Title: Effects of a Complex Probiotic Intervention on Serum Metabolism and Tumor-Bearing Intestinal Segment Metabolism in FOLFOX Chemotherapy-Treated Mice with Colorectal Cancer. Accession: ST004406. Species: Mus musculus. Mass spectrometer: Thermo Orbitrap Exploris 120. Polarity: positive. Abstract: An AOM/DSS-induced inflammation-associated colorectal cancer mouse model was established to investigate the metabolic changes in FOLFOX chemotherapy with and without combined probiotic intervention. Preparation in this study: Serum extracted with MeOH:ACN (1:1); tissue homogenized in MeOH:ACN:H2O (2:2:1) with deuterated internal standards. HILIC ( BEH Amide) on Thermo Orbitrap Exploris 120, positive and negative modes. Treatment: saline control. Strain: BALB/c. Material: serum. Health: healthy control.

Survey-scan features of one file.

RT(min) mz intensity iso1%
0.60 87.623 5.7e6 -
0.60 85.843 3.8e6 -
0.61 772.584 8.7e7 49
0.61 746.606 1.9e7 48
0.61 770.568 7.8e6 51
0.61 184.073 6.8e6 -
0.61 718.574 3.6e6 65
0.61 81.619 3.2e6 -
0.62 758.570 3.9e9 47
0.62 84.286 1.4e8 -
0.62 780.552 5.7e7 48
0.62 756.553 3.3e7 44
0.62 796.525 3.0e7 51
0.62 744.553 2.0e7 46
0.62 746.568 1.2e7 40
0.63 734.570 1.7e8 44
0.63 732.553 1.9e7 42
0.63 81.619 7.9e6 -
0.63 720.590 6.6e6 54
0.63 748.583 5.8e6 -
0.63 730.574 4.5e6 -
0.63 730.537 4.1e6 49
0.63 769.554 3.7e6 83
0.63 81.731 3.2e6 -
0.64 706.537 4.9e6 38
0.64 720.554 3.9e6 52
0.67 750.602 4.9e6 35
0.69 74.096 1.6e7 -
0.74 169.076 4.7e6 13
0.74 230.248 3.1e6 15
0.75 74.096 1.6e7 5
0.77 218.092 3.4e6 -
0.95 150.112 3.5e6 6
1.03 235.108 6.5e6 13
1.03 218.081 4.5e6 13
1.04 184.064 9.7e6 5
1.05 139.050 3.5e6 6
1.12 74.096 1.6e7 -
1.15 113.034 5.4e6 4
1.21 283.050 4.0e6 -
1.22 711.070 3.5e7 11
1.22 340.047 1.3e7 -
1.22 336.053 8.8e6 -
1.22 177.043 8.0e6 2
1.22 342.044 5.7e6 -
1.23 114.066 1.2e8 0
1.23 713.067 4.2e7 11
1.23 717.061 1.8e7 -
1.23 709.073 1.8e7 11
1.23 338.050 1.7e7 -
1.23 719.058 8.1e6 6
1.23 285.047 6.4e6 -
1.23 446.054 4.9e6 -
1.23 444.057 4.5e6 -
1.23 287.044 4.3e6 -
1.23 707.076 4.2e6 10
1.23 448.051 3.0e6 -
1.24 1192.094 5.5e6 17
1.24 1196.088 5.2e6 15
1.24 115.069 5.2e6 -
1.24 1190.096 3.7e6 16
1.24 227.125 3.4e6 9
1.45 155.174 7.8e6 7
1.48 426.358 4.4e6 29
1.50 805.621 6.5e6 52
1.54 807.637 1.5e7 51
1.54 424.342 3.1e6 28
1.57 813.683 7.7e7 49
1.57 809.651 6.4e6 46
1.57 400.342 5.9e6 24
1.57 90.410 3.5e6 -
1.59 811.668 3.9e7 52
1.59 799.668 1.1e7 50
1.61 102.128 3.8e6 7
1.62 785.652 1.3e7 52
1.67 78.175 4.2e6 -
1.70 194.081 4.6e6 -
1.70 783.637 4.5e6 58
1.70 190.050 4.1e6 -
1.71 78.287 2.3e7 -
1.71 757.621 1.4e7 48
1.71 759.636 1.1e7 39
1.71 745.621 6.8e6 48
1.71 78.398 5.3e6 -
1.71 372.311 5.0e6 26
1.71 743.605 4.8e6 45
1.71 787.665 4.7e6 48
1.71 755.605 4.3e6 42
1.71 370.295 3.9e6 21
1.71 81.066 3.1e6 -
1.72 731.605 1.3e8 45
1.72 729.590 6.4e7 45
1.72 77.951 8.1e6 -
1.72 81.290 6.2e6 -
1.72 715.575 3.9e6 41
1.72 753.588 3.0e6 52
1.73 725.556 2.5e7 41
1.73 717.589 2.4e7 47
1.73 741.530 1.9e7 42
1.74 78.175 6.7e7 -
1.74 78.287 2.9e7 -
1.74 184.074 6.2e6 9
1.75 703.574 1.4e9 44
1.75 701.559 1.9e8 44
1.75 77.951 9.6e6 -
1.75 78.398 7.2e6 -
1.76 78.287 2.7e7 -
1.76 723.542 3.5e6 -
1.77 689.558 1.4e8 42
1.77 78.175 6.1e7 -
1.77 76.618 7.0e6 -
1.77 550.387 5.2e6 -
1.77 508.376 3.5e6 31
1.78 568.339 1.1e8 35
1.78 538.386 1.4e7 36
1.78 74.096 9.7e6 -
1.78 1111.672 3.4e6 54
1.80 544.339 2.5e8 31
1.80 675.543 3.5e7 43
1.80 1091.703 8.5e6 61
1.80 566.321 6.0e6 -
1.81 546.354 5.1e7 30
1.81 608.464 2.5e7 33
1.81 1067.702 2.2e7 60
1.81 582.295 3.8e6 -
1.82 524.370 6.2e8 29
1.82 1047.733 2.6e7 57
1.82 562.326 9.2e6 30
1.82 606.449 6.3e6 33
1.82 594.449 5.3e6 28
1.82 560.312 3.2e6 28
1.83 522.355 2.3e8 28
1.83 1043.702 5.9e7 57
1.83 480.344 1.5e7 30
1.83 831.693 3.0e6 56
1.84 1041.684 3.0e7 52
1.84 580.433 1.7e7 32
1.84 112.050 6.8e6 -
1.84 1029.687 3.8e6 53
1.85 520.339 9.1e8 29
1.85 510.355 3.2e7 28
1.85 542.321 2.0e7 32
1.85 558.295 1.1e7 34
1.85 466.329 7.5e6 32
1.86 496.339 1.0e9 27
1.86 1015.672 1.1e8 56
1.86 991.672 6.7e7 54
1.86 518.322 2.4e7 31
1.86 534.295 1.3e7 27
1.86 526.292 5.5e6 26
1.86 578.417 4.9e6 24
1.86 747.430 4.6e6 32
1.86 184.069 4.1e6 7
1.86 723.430 4.0e6 -
1.86 566.417 3.6e6 34
1.86 478.327 3.1e6 37
1.87 552.402 4.0e7 30
1.87 502.293 8.1e6 30
1.87 572.370 7.1e6 38
1.87 1057.719 3.9e6 54
1.87 464.312 3.4e6 25
1.88 568.339 4.7e8 33
1.88 1039.671 6.9e7 62
1.88 1063.672 6.7e7 61
1.88 550.386 3.6e7 28
1.88 1087.672 3.6e7 60
1.88 590.321 9.9e6 34
1.88 494.324 8.4e6 -
1.88 1135.672 7.4e6 71
1.88 606.295 6.0e6 40
1.89 538.386 8.6e7 30
1.89 1111.672 2.4e7 68
1.89 566.321 1.5e7 28
1.89 1021.709 1.4e7 22
1.89 719.569 1.0e7 53
1.89 582.294 8.7e6 37
1.89 482.324 7.9e6 30
1.89 438.298 7.6e6 22
1.89 1081.718 5.5e6 59
1.89 1075.763 3.7e6 59
1.91 544.339 8.0e8 31
1.91 1067.703 1.2e8 61
1.91 1091.703 5.8e7 60
1.91 548.371 2.2e7 34
1.91 562.326 2.0e7 29
1.91 1061.748 1.1e7 54
1.91 536.371 5.9e6 30
1.91 1073.749 4.9e6 55
1.91 118.634 4.2e6 -
1.91 717.552 3.2e6 45
1.92 524.371 2.4e9 29
1.92 1047.734 1.9e8 53
1.92 546.354 1.4e8 29
1.92 1065.685 3.6e7 52
1.92 116.416 7.0e6 -
1.92 560.312 4.6e6 39
1.92 478.292 3.7e6 -
1.92 116.527 3.6e6 -
1.92 928.589 2.9e6 -
1.93 522.355 6.9e8 29
1.93 904.590 1.0e8 56
1.93 1045.717 9.4e7 53
1.93 627.534 4.3e7 40
1.93 887.563 2.5e7 50
1.93 506.361 5.2e6 -
1.93 902.575 4.0e6 54
1.93 100.511 4.0e6 -
1.93 116.192 3.1e6 -
1.94 1043.702 1.5e8 58
1.94 1033.718 9.4e6 54
1.94 538.424 6.5e6 -
1.94 115.968 5.5e6 32
1.94 116.079 3.0e6 -
1.95 1019.702 1.0e8 56
1.95 510.355 9.9e7 27
1.95 1041.684 8.6e7 52
1.95 1029.686 1.2e7 65
1.95 112.852 6.4e6 -
1.95 113.301 3.4e6 -
1.96 520.339 2.1e9 29
1.96 1039.672 1.3e8 57
1.96 542.322 2.5e7 30
1.96 558.295 1.4e7 29
1.96 876.559 1.4e7 54
1.96 1005.685 1.4e7 60
1.96 110.186 8.2e6 -
1.96 115.520 4.7e6 -
1.96 502.328 3.6e6 -
1.97 1015.672 3.9e8 54
1.97 112.853 1.7e7 -
1.97 526.292 1.3e7 37
1.97 112.965 8.5e6 -
1.97 508.340 6.8e6 32
1.97 1037.656 3.7e6 71
1.98 496.340 3.7e9 27
1.98 880.590 2.4e7 45
1.98 603.535 1.6e7 30
1.98 110.298 1.0e7 -
1.98 878.574 7.7e6 53
1.98 863.563 6.2e6 59
1.98 1021.627 5.4e6 70
1.99 991.672 5.0e8 54
1.99 518.322 5.1e7 27
1.99 502.292 3.5e7 29
1.99 110.186 2.3e7 -
1.99 1013.655 9.1e6 68
1.99 997.625 9.0e6 61
1.99 478.328 4.7e6 -
1.99 1001.650 3.7e6 61
2.00 482.325 9.2e7 26
2.00 494.324 6.3e7 25
2.00 508.376 3.0e7 25
2.00 534.295 2.9e7 28
2.00 852.559 2.7e7 49
2.00 977.654 1.8e7 51
2.00 989.656 1.6e7 53
2.00 575.503 1.4e7 36
2.00 510.391 1.3e7 29
2.00 835.532 8.2e6 53
2.00 1003.715 5.6e6 54
2.00 504.306 3.4e6 28
2.01 480.309 2.9e7 26
2.01 973.624 1.5e7 57
2.03 478.293 1.0e8 26
2.03 506.360 5.3e6 31
2.03 74.096 4.4e6 -
2.03 500.275 3.2e6 -
2.04 482.360 1.3e8 27
2.04 454.293 5.8e7 23
2.04 468.309 3.6e7 26
2.04 480.344 4.7e6 29
2.04 504.342 3.5e6 33
2.05 468.343 1.0e7 28
2.05 476.275 4.6e6 22
2.05 558.319 3.0e6 35
2.06 174.103 3.3e6 -
2.07 584.335 4.1e6 33
2.08 454.329 5.3e6 23
2.08 440.314 3.0e6 26
2.10 560.335 1.2e7 31
2.12 758.570 6.7e6 46
2.12 786.601 3.9e6 50
2.12 782.570 3.9e6 49
2.14 540.366 1.7e7 30
2.18 512.335 9.1e6 27
2.26 112.051 4.3e6 4
2.26 244.093 4.1e6 10
2.26 487.179 3.6e6 21
2.27 260.186 7.8e6 14
2.29 190.086 5.3e6 12
2.31 207.113 4.8e6 12
2.34 160.076 6.1e6 11
2.38 280.154 3.3e6 16
2.41 190.098 3.3e7 10
2.41 246.170 2.5e7 13
2.41 173.071 2.3e7 12
2.44 621.304 4.4e6 31
2.44 361.274 4.3e6 26
2.46 111.055 7.7e6 -
2.53 603.293 3.4e7 32
2.53 621.303 2.1e7 33
2.53 638.330 7.5e6 34
2.53 643.286 3.6e6 33
2.57 579.293 5.9e6 29
2.57 597.303 3.8e6 30
2.57 158.118 3.3e6 -
2.58 166.086 4.4e7 10
2.58 232.154 4.2e7 12
2.58 120.081 9.5e6 9
2.61 104.107 2.3e8 0
2.61 188.071 1.7e7 12
2.61 205.097 8.5e6 13
2.62 132.102 3.7e7 0
2.62 105.110 1.2e7 3
2.62 135.121 1.2e7 7
2.62 86.096 1.1e7 -
2.62 89.115 3.7e6 5
2.65 118.086 1.7e8 0
2.65 221.186 5.2e7 11
2.65 235.165 2.4e7 11
2.65 127.143 4.8e6 5
2.65 144.102 4.8e6 9
2.66 257.147 1.9e7 11
2.66 119.089 9.1e6 2
2.66 140.068 5.3e6 5
2.66 273.121 3.2e6 9
2.67 156.042 4.2e6 5
2.70 456.332 5.1e6 26
2.73 86.096 2.5e7 6
2.73 133.105 3.9e6 2
2.75 179.005 1.5e7 5
2.75 111.055 3.9e6 5
2.76 205.068 1.1e7 7
2.76 282.120 6.7e6 13
2.76 173.071 5.3e6 11
2.76 190.097 3.4e6 10
2.77 220.108 3.2e6 11
2.78 218.139 6.0e7 11
2.80 138.055 9.1e7 7
2.80 160.037 1.1e7 7
2.80 290.076 9.8e6 21
2.80 158.067 5.1e6 5
2.80 176.011 3.8e6 8
2.80 582.120 3.6e6 19
2.81 203.053 4.5e7 7
2.81 219.027 4.8e6 6
2.84 150.058 4.5e7 6
2.84 133.032 8.4e6 5
2.84 104.053 3.6e6 5
2.85 175.119 3.1e6 7
2.86 139.050 1.9e7 6
2.87 126.022 1.2e8 2
2.87 251.036 1.1e7 3
2.87 501.066 7.2e6 12
2.87 626.080 5.2e6 18
2.87 148.004 4.3e6 -
2.87 773.077 3.0e6 19
2.91 395.025 1.9e7 -
2.91 387.036 1.8e7 34
2.91 388.035 8.7e6 26
2.91 396.023 5.9e6 -
2.91 395.526 3.9e6 -
2.92 203.053 4.4e7 7
2.92 413.998 6.1e6 10
2.92 344.032 3.7e6 9
2.92 469.047 3.1e6 13
2.92 398.020 3.0e6 20
2.93 391.102 5.2e6 14
2.94 104.071 1.7e7 4
2.94 407.076 4.6e6 15
2.96 118.086 6.4e7 0
2.96 119.090 3.5e6 8
2.98 229.155 3.0e7 12
2.98 72.081 2.3e7 5
3.01 204.123 5.7e7 9
3.01 136.940 3.7e7 3
3.01 193.998 4.9e6 5
3.02 242.079 6.1e7 10
3.02 445.195 1.2e7 20
3.02 183.005 9.6e6 7
3.02 438.033 8.4e6 14
3.02 543.172 5.0e6 24
3.02 397.114 3.4e6 -
3.03 176.875 5.0e7 1
3.03 234.917 2.9e7 4
3.03 332.894 2.7e7 7
3.03 340.056 1.7e7 13
3.03 528.848 7.5e6 -
3.03 536.010 6.4e6 16
3.03 430.871 5.0e6 -
3.03 290.884 4.5e6 5
3.03 470.806 4.4e6 10
3.03 626.825 3.9e6 13
3.03 372.829 3.8e6 6
3.03 530.847 3.2e6 -
3.04 94.930 1.4e7 -
3.04 116.071 1.4e7 -
3.04 191.982 1.0e7 5
3.04 387.936 3.6e6 10
3.08 116.071 1.6e7 5
